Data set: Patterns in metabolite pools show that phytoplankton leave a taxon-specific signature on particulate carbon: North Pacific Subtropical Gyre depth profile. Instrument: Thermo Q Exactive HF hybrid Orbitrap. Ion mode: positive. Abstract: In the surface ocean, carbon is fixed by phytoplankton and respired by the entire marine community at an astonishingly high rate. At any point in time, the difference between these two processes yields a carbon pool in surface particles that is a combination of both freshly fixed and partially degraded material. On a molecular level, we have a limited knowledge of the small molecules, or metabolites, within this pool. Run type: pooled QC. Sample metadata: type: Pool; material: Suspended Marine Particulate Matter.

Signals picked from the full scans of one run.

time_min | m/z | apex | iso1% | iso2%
0.61 | 130.998 | 3.0e6 | - | -
0.61 | 225.477 | 3.0e6 | 29 | -
0.61 | 152.510 | 2.9e6 | 12 | -
0.61 | 141.489 | 2.9e6 | - | -
0.61 | 143.006 | 2.8e6 | - | -
0.61 | 304.942 | 2.6e6 | 46 | -
0.61 | 179.981 | 2.5e6 | 14 | 18
0.61 | 296.953 | 2.5e6 | 50 | -
0.61 | 244.974 | 2.4e6 | 26 | -
0.61 | 182.516 | 2.3e6 | - | -
0.61 | 222.987 | 2.2e6 | 32 | -
0.61 | 224.460 | 2.1e6 | 32 | -
0.61 | 239.034 | 2.0e6 | - | -
0.61 | 237.983 | 1.9e6 | 25 | -
0.61 | 169.991 | 1.6e6 | - | -
0.61 | 285.445 | 1.5e6 | - | -
0.61 | 162.503 | 1.5e6 | - | -
0.61 | 286.950 | 1.4e6 | - | -
0.61 | 151.493 | 1.4e6 | - | -
0.61 | 305.940 | 1.4e6 | 30 | -
0.61 | 230.976 | 1.2e6 | 27 | -
0.61 | 188.062 | 1.2e6 | - | -
0.61 | 176.554 | 1.1e6 | - | -
0.61 | 127.479 | 1.1e6 | - | -
0.61 | 226.475 | 1.1e6 | 31 | -
0.61 | 290.945 | 1.1e6 | 34 | -
0.61 | 242.977 | 1.1e6 | 29 | -
0.61 | 129.981 | 1.1e6 | - | -
0.61 | 197.007 | 9.9e5 | 37 | -
0.61 | 286.444 | 9.6e5 | - | -
0.61 | 302.453 | 9.0e5 | 43 | -
0.61 | 216.472 | 8.8e5 | 45 | -
0.61 | 271.973 | 8.5e5 | - | -
0.61 | 185.498 | 8.3e5 | 36 | -
0.61 | 211.479 | 8.0e5 | 36 | -
0.61 | 131.498 | 8.0e5 | - | -
0.61 | 298.452 | 7.9e5 | - | -
0.61 | 292.417 | 7.8e5 | - | -
0.61 | 408.920 | 7.6e5 | 44 | 58
0.61 | 210.463 | 7.3e5 | - | -
